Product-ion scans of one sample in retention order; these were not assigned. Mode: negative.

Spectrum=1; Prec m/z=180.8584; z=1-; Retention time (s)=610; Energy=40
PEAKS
68.994: 5
79.956: 3
92.993: 5
132.989: 3
136.982: 7
160.985: 2
161.002: 4
163.887: 13
164.895: 5
180.858: 100
$$$$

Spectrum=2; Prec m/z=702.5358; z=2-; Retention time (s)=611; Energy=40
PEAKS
99.415: 5
147.943: 6
255.233: 42
256.236: 45
257.240: 15
281.249: 64
282.252: 82
283.255: 35
702.536: 100
1046.348: 7
$$$$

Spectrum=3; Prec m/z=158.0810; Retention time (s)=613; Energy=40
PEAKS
58.028: 25
98.060: 6
99.924: 3
114.091: 8
115.919: 100
116.070: 29
116.927: 4
140.071: 7
141.890: 4
158.081: 12
$$$$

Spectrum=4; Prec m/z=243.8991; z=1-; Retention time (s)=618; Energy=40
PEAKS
61.987: 100
99.924: 12
100.924: 6
115.919: 10
158.892: 6
159.893: 75
197.906: 19
199.851: 4
200.851: 19
243.899: 16
$$$$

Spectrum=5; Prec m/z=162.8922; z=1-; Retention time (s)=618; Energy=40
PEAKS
68.994: 1
91.017: 1
92.994: 8
94.993: 1
116.919: 3
118.923: 1
118.991: 2
142.991: 5
145.889: 6
162.893: 100
$$$$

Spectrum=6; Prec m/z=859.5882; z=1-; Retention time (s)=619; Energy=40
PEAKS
99.924: 4
115.919: 100
116.927: 3
158.975: 26
$$$$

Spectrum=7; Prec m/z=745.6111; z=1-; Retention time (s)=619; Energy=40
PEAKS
150.123: 62
184.958: 73
238.734: 63
289.999: 79
616.822: 84
722.553: 100
$$$$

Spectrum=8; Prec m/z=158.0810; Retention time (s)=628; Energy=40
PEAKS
58.028: 22
98.060: 5
99.924: 3
114.091: 7
115.919: 100
116.070: 31
116.927: 5
140.071: 6
141.889: 3
158.081: 13
$$$$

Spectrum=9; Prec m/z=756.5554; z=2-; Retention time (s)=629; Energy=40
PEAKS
127.018: 4
130.887: 4
222.706: 4
279.233: 100
297.280: 34
307.267: 5
317.784: 5
494.323: 5
756.558: 54
943.057: 5
$$$$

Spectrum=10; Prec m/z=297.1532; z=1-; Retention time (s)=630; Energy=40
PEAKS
62.962: 4
79.956: 2
183.011: 51
184.019: 3
197.027: 5
216.010: 3
228.991: 2
256.984: 2
276.991: 3
297.153: 100
$$$$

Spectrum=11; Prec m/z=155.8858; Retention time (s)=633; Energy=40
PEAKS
57.033: 1
58.028: 4
61.987: 1
84.044: 5
123.031: 1
139.891: 8
155.886: 100
$$$$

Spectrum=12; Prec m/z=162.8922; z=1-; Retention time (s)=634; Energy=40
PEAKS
68.994: 1
91.018: 1
92.994: 9
116.919: 1
118.991: 2
119.013: 1
119.049: 1
142.991: 4
145.889: 6
162.893: 100
$$$$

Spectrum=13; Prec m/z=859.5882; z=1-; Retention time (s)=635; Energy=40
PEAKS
99.924: 2
115.919: 100
158.974: 23
$$$$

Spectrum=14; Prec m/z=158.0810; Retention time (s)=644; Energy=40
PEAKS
58.028: 24
98.060: 4
99.924: 4
114.091: 7
115.919: 100
116.070: 32
116.927: 5
140.071: 6
141.889: 4
158.081: 11
$$$$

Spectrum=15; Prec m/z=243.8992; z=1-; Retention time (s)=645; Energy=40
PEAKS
61.987: 100
99.924: 7
100.924: 4
115.919: 9
159.893: 32
197.906: 23
200.850: 10
243.900: 17
$$$$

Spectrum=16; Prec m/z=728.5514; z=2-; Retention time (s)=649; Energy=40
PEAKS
140.011: 4
196.038: 5
279.233: 78
280.236: 100
281.239: 45
447.307: 3
464.313: 4
465.317: 7
466.321: 8
728.552: 94
$$$$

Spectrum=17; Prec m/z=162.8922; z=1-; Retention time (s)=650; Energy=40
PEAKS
68.994: 1
92.994: 9
94.993: 1
116.920: 1
118.991: 2
119.049: 1
135.044: 1
142.991: 4
145.890: 5
162.893: 100
$$$$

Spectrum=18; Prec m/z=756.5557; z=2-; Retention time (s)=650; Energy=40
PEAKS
140.011: 4
196.038: 3
217.812: 2
279.233: 100
297.279: 44
383.057: 3
494.326: 7
531.649: 3
756.557: 52
1252.767: 3
$$$$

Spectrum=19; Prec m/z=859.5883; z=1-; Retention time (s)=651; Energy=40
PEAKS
115.919: 100
116.927: 2
158.974: 24
$$$$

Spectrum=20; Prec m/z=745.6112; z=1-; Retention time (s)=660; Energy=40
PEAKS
344.377: 88
353.275: 86
489.029: 82
709.700: 100
$$$$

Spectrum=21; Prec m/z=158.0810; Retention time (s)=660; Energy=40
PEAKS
58.028: 29
98.059: 4
99.924: 3
114.091: 9
115.919: 100
116.070: 34
116.927: 3
140.071: 9
141.889: 5
158.081: 13
$$$$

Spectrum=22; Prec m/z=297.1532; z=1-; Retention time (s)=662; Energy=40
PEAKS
62.963: 4
79.956: 2
183.011: 51
184.019: 3
197.027: 6
216.009: 4
228.990: 2
248.999: 2
256.985: 3
297.153: 100
$$$$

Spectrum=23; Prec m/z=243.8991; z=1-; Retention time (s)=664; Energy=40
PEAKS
61.987: 100
99.924: 12
100.925: 5
115.919: 18
116.927: 3
159.893: 38
197.906: 18
200.851: 15
243.900: 15
$$$$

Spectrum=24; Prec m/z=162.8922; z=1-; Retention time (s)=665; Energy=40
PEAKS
68.994: 1
92.994: 9
116.920: 1
118.923: 1
118.991: 1
119.049: 1
135.044: 1
142.992: 4
145.889: 6
162.893: 100
$$$$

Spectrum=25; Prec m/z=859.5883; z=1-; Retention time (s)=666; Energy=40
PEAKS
99.924: 3
115.919: 100
116.927: 2
158.975: 25
281.247: 5
282.253: 2
309.282: 3
799.603: 6
$$$$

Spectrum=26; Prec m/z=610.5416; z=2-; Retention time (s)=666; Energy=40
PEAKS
116.460: 10
170.274: 12
174.671: 11
308.296: 27
317.636: 10
327.553: 11
564.538: 100
805.855: 11
1142.376: 13
1190.665: 12
$$$$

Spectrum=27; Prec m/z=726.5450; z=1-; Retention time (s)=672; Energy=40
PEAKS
61.987: 5
78.958: 9
115.919: 3
175.848: 3
196.037: 4
279.233: 100
282.355: 3
464.312: 4
716.496: 3
726.550: 14
$$$$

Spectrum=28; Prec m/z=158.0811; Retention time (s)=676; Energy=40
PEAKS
58.028: 26
98.060: 4
99.924: 4
114.091: 9
115.919: 100
116.070: 32
116.927: 5
140.071: 7
141.890: 5
158.081: 12
$$$$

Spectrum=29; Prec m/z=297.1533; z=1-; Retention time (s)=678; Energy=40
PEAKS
62.963: 2
183.011: 53
184.019: 2
197.027: 5
199.850: 2
216.009: 2
228.990: 3
256.985: 3
276.989: 2
297.153: 100
$$$$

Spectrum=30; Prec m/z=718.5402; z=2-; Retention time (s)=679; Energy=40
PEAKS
140.011: 5
196.038: 3
255.233: 73
269.249: 100
283.264: 29
466.294: 2
575.223: 2
615.006: 2
718.541: 49
$$$$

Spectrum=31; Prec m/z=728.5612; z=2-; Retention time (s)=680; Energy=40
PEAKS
140.011: 3
279.233: 100
280.238: 4
281.242: 2
448.320: 2
466.331: 8
728.562: 55
$$$$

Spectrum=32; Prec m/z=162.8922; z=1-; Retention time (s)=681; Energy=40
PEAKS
64.064: 1
68.994: 1
91.018: 1
92.994: 9
116.920: 3
118.991: 2
121.040: 1
142.991: 4
145.889: 6
162.893: 100
$$$$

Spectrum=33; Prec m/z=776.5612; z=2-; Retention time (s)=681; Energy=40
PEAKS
140.010: 9
148.392: 7
196.037: 14
257.226: 8
301.218: 82
329.249: 35
400.001: 7
454.972: 7
492.344: 18
776.561: 100
$$$$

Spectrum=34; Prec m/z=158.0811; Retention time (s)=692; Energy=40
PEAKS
58.028: 25
98.060: 5
99.924: 4
114.091: 8
115.919: 100
116.070: 31
116.927: 4
140.071: 7
141.889: 4
158.081: 13
$$$$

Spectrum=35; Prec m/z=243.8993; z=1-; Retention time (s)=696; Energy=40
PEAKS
61.987: 100
99.924: 4
100.924: 3
115.919: 3
151.912: 2
159.893: 23
197.906: 20
200.851: 7
243.900: 19
$$$$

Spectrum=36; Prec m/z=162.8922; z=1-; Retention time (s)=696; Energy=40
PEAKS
68.994: 1
91.017: 1
92.994: 8
94.993: 1
108.021: 1
116.919: 3
118.991: 2
142.991: 3
145.890: 7
162.893: 100
$$$$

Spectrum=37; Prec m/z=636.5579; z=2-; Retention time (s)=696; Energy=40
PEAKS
97.392: 8
115.789: 8
117.533: 9
336.329: 21
339.781: 8
590.552: 100
600.588: 8
720.147: 10
744.471: 9
970.655: 9
$$$$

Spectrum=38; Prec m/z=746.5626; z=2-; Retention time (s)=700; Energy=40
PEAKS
140.010: 9
281.248: 73
282.252: 92
283.260: 47
284.267: 33
285.271: 15
310.430: 5
481.311: 6
746.561: 100
1284.115: 5
$$$$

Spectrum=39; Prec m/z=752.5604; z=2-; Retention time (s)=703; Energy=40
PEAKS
173.215: 3
177.474: 3
180.493: 3
197.642: 3
305.248: 100
333.281: 7
464.313: 12
512.444: 3
629.498: 4
752.561: 58
$$$$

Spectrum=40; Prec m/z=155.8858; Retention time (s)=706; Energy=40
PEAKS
58.028: 3
84.044: 5
96.044: 1
139.891: 9
155.886: 100
$$$$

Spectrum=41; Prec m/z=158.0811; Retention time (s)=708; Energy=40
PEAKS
58.028: 22
98.060: 4
99.924: 3
114.091: 7
115.919: 100
116.070: 27
116.927: 4
140.070: 7
141.889: 4
158.081: 10
$$$$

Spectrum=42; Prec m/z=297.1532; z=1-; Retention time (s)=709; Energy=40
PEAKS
68.994: 2
170.003: 1
183.011: 41
184.019: 3
197.027: 4
216.010: 2
216.991: 1
228.988: 2
256.984: 2
297.153: 100
$$$$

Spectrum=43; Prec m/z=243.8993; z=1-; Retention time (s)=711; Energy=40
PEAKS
61.987: 100
99.924: 4
100.925: 3
115.919: 3
158.892: 2
159.893: 27
197.906: 19
200.851: 7
243.900: 17
$$$$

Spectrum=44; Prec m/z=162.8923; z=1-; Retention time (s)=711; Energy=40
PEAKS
68.994: 1
92.994: 6
116.920: 3
118.992: 1
142.992: 4
145.890: 6
162.893: 100
$$$$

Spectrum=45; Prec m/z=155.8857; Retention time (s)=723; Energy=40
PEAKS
58.028: 4
84.044: 3
139.023: 1
139.891: 9
155.886: 100
$$$$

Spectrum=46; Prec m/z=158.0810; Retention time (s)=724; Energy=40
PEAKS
58.028: 25
98.060: 5
99.924: 4
114.091: 8
115.919: 100
116.070: 32
116.927: 4
140.071: 7
141.889: 4
158.081: 12
$$$$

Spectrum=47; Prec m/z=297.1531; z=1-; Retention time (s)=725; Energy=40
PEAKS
68.994: 2
79.956: 3
183.011: 55
184.019: 3
197.027: 6
216.010: 3
228.990: 2
256.985: 3
276.991: 3
297.153: 100
$$$$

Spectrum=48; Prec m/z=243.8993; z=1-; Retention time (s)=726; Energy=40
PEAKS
61.987: 100
99.924: 4
100.925: 2
115.919: 3
151.912: 3
159.893: 21
197.906: 21
200.851: 7
243.900: 17
$$$$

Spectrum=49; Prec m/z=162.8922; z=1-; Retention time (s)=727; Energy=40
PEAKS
68.994: 1
92.994: 6
94.992: 1
116.920: 2
118.992: 1
119.049: 1
135.044: 1
142.991: 3
145.890: 7
162.893: 100
$$$$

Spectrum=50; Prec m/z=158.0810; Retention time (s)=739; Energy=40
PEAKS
58.028: 30
98.060: 5
99.924: 3
114.091: 8
115.919: 100
116.070: 32
116.928: 4
140.071: 8
141.889: 5
158.081: 13
$$$$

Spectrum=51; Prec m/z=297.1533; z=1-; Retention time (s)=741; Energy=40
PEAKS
79.956: 1
183.011: 52
184.019: 3
188.996: 1
197.027: 4
199.850: 1
216.010: 3
228.989: 2
256.984: 2
297.153: 100
$$$$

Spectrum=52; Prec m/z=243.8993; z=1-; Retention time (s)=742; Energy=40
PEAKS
61.987: 100
99.924: 4
100.924: 2
151.912: 2
159.893: 21
197.906: 21
200.851: 6
243.900: 18
$$$$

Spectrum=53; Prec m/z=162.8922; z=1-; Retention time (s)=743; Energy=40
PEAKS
92.994: 6
94.992: 1
116.920: 3
118.991: 2
119.050: 1
135.044: 1
142.992: 3
145.890: 6
162.893: 100
$$$$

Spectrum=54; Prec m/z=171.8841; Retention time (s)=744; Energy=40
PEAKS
58.028: 22
61.987: 73
112.076: 10
125.891: 100
128.107: 14
130.086: 43
154.086: 13
171.884: 8
$$$$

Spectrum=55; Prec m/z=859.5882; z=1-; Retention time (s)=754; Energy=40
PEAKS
64.003: 2
100.932: 4
115.919: 100
116.927: 4
158.974: 21
230.121: 3
344.873: 2
418.311: 3
554.746: 2
666.796: 3
$$$$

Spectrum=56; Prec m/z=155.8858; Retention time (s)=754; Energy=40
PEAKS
56.035: 1
58.028: 4
59.012: 1
63.951: 1
67.071: 1
84.044: 5
113.925: 2
115.062: 1
139.891: 7
155.886: 100
$$$$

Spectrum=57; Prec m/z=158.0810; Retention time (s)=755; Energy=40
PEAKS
58.028: 23
98.060: 4
99.924: 4
114.091: 8
115.919: 100
116.070: 30
116.927: 4
140.070: 6
141.889: 4
158.081: 12
$$$$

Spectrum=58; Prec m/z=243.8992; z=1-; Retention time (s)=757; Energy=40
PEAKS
61.987: 100
99.924: 8
100.925: 5
115.919: 6
151.913: 2
158.892: 2
159.893: 46
197.906: 19
200.850: 10
243.900: 17
$$$$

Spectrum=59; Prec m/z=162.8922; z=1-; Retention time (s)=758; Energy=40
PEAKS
68.099: 1
68.994: 1
91.018: 1
92.994: 9
116.919: 3
118.991: 1
142.992: 4
145.889: 5
162.893: 100
$$$$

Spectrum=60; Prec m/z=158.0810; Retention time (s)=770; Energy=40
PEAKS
58.028: 27
98.060: 5
99.924: 3
114.091: 8
115.919: 100
116.070: 37
116.927: 4
140.070: 7
141.889: 5
158.081: 11
$$$$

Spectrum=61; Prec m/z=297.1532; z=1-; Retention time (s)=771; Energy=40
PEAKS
79.956: 2
183.011: 51
184.018: 3
197.027: 6
199.851: 2
216.009: 2
228.990: 3
230.025: 1
256.983: 3
297.153: 100
$$$$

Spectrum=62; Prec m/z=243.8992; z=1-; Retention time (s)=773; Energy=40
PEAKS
61.987: 100
99.924: 4
100.924: 2
119.922: 2
151.912: 2
159.893: 20
197.906: 19
200.851: 5
243.900: 17
$$$$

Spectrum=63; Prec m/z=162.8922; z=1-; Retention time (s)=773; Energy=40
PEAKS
68.994: 1
91.017: 1
92.994: 6
116.919: 3
118.991: 2
119.049: 1
142.992: 2
145.890: 7
162.893: 100
$$$$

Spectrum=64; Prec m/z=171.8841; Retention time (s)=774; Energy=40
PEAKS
58.028: 17
61.987: 70
112.076: 10
125.891: 100
128.107: 13
130.086: 42
154.086: 10
171.884: 6
$$$$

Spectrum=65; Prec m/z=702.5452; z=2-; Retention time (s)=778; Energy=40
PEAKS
140.010: 2
196.037: 3
255.233: 100
267.270: 2
283.264: 8
446.304: 3
464.313: 5
702.546: 39
$$$$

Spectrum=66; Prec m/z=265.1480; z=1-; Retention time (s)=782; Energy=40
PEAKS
79.956: 3
96.959: 100
176.996: 3
178.992: 5
204.990: 5
205.009: 3
216.990: 9
224.997: 3
244.984: 9
265.148: 78
$$$$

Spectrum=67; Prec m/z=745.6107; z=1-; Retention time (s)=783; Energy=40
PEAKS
69.985: 57
131.030: 51
342.337: 53
670.861: 66
699.611: 100
$$$$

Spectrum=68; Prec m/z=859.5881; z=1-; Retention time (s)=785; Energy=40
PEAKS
78.957: 4
115.919: 100
116.927: 2
158.974: 25
681.735: 2
799.651: 2
$$$$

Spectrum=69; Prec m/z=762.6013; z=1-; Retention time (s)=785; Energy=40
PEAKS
61.987: 100
248.293: 2
255.233: 12
338.992: 2
411.802: 2
432.248: 2
482.541: 2
701.954: 2
702.571: 3
721.565: 2
$$$$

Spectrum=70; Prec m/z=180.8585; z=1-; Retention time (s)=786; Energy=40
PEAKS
68.994: 4
79.956: 4
92.992: 3
108.989: 2
132.990: 2
136.982: 5
161.001: 2
163.887: 9
164.895: 5
180.858: 100
$$$$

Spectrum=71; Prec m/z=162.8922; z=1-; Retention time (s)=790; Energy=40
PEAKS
68.994: 2
92.994: 13
94.993: 1
114.999: 1
116.920: 1
118.992: 3
119.049: 1
142.992: 7
145.889: 7
162.893: 100
$$$$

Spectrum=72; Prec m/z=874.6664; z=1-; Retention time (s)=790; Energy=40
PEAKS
61.987: 100
78.957: 8
797.657: 6
$$$$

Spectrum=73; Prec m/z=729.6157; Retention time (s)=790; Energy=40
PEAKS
78.958: 20
140.010: 7
196.039: 5
266.129: 4
281.248: 100
282.252: 73
519.154: 5
606.478: 5
610.825: 5
683.610: 10
$$$$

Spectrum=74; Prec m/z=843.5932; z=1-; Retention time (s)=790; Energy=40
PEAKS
78.957: 15
115.919: 100
158.975: 21
168.043: 4
498.704: 2
783.646: 10
$$$$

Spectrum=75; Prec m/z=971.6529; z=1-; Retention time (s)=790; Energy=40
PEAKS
99.924: 2
115.919: 100
116.927: 3
158.974: 30
$$$$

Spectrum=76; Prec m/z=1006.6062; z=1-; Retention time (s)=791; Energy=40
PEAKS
78.958: 50
90.922: 30
90.932: 100
91.930: 79
93.945: 23
146.922: 31
149.936: 75
192.928: 26
193.926: 55
900.577: 25
$$$$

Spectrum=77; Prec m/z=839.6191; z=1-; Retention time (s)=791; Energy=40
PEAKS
96.959: 3
99.925: 3
107.003: 3
115.919: 100
116.928: 3
158.974: 28
571.276: 3
742.238: 3
$$$$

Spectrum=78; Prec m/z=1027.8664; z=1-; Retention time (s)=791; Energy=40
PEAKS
72.085: 44
177.160: 48
183.011: 42
299.260: 61
302.181: 40
633.173: 53
981.863: 100
$$$$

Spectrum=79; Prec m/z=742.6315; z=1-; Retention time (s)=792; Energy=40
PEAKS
61.987: 100
$$$$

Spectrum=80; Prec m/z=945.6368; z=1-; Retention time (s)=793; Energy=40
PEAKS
99.924: 3
115.919: 100
116.927: 2
158.974: 29
$$$$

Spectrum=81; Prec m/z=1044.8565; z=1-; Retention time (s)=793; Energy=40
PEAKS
81.362: 100
177.495: 98
$$$$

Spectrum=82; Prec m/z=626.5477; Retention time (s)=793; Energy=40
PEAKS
52.462: 4
61.987: 100
65.530: 4
69.271: 5
70.521: 5
132.976: 5
257.051: 5
$$$$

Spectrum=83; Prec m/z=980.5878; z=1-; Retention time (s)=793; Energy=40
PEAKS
78.957: 56
90.922: 29
90.932: 100
91.930: 75
93.945: 28
146.922: 21
149.936: 69
192.928: 25
193.926: 41
874.560: 19
$$$$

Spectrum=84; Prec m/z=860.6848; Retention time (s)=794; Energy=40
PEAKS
78.958: 45
115.919: 100
116.920: 22
158.974: 23
159.975: 8
255.233: 13
283.264: 29
309.280: 71
337.312: 11
800.625: 58
$$$$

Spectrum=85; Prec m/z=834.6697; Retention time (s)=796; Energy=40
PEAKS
78.958: 100
80.962: 10
168.042: 18
169.045: 6
255.233: 27
283.264: 99
311.296: 13
772.640: 6
773.640: 9
774.643: 74
$$$$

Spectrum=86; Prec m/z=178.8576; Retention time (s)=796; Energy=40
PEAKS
90.997: 2
92.994: 4
116.920: 2
130.992: 2
134.987: 2
138.999: 2
159.005: 3
161.885: 13
162.892: 8
178.858: 100
$$$$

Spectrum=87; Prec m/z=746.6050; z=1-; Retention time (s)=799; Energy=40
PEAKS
61.987: 100
537.621: 2
$$$$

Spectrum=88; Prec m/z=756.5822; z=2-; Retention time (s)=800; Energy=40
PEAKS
133.358: 5
140.011: 6
196.037: 6
279.233: 84
280.236: 76
281.238: 30
307.265: 11
493.349: 5
494.363: 5
756.585: 100
$$$$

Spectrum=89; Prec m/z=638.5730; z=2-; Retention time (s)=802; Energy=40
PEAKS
237.223: 6
263.237: 3
293.285: 9
310.312: 4
336.328: 28
352.322: 3
544.545: 4
560.542: 3
562.559: 3
592.568: 100
$$$$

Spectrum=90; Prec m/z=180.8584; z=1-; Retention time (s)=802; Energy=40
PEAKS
68.994: 4
79.956: 5
92.993: 3
136.982: 4
140.995: 2
160.985: 2
161.002: 3
163.887: 9
164.895: 5
180.858: 100
$$$$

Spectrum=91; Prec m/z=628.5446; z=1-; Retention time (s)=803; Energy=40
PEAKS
61.987: 100
70.020: 75
82.105: 65
86.958: 58
116.081: 59
235.965: 68
428.076: 74
$$$$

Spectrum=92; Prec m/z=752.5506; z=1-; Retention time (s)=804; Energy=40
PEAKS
56.054: 8
115.919: 100
158.974: 18
213.024: 11
358.073: 10
$$$$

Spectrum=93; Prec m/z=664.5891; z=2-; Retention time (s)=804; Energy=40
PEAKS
119.624: 11
130.805: 12
172.636: 11
192.080: 12
618.583: 100
$$$$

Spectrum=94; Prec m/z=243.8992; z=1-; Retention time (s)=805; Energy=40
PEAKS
61.987: 100
151.912: 2
159.893: 6
197.906: 20
243.900: 19
$$$$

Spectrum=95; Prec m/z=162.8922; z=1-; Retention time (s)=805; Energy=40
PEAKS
68.994: 2
92.994: 13
94.992: 1
116.919: 6
118.991: 3
119.013: 1
119.048: 1
142.992: 7
145.889: 5
162.893: 100
$$$$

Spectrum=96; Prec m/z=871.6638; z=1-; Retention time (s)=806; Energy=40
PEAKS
61.987: 100
78.957: 10
115.919: 4
811.674: 7
$$$$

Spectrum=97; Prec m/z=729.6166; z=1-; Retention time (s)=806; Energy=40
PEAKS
56.049: 78
71.965: 100
78.070: 94
80.981: 93
98.115: 86
328.895: 94
$$$$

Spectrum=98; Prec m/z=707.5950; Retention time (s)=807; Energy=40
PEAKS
61.987: 100
$$$$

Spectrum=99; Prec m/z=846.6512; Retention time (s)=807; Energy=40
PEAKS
61.987: 83
78.957: 100
168.042: 22
169.046: 2
785.651: 2
786.659: 58
$$$$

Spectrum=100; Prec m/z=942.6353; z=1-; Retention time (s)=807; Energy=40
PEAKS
99.924: 3
115.919: 100
116.927: 3
158.974: 24
$$$$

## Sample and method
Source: Mus musculus
Acquired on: Thermo Q Exactive Plus Orbitrap
Genotype: Fgf21 floxed control (wild type)
Method: negative ion mode, reversed phase C18
Time: 8 weeks post-surgery
Material: heart
Treatment: transverse aortic constriction
Sample: sample source: Heart
Project: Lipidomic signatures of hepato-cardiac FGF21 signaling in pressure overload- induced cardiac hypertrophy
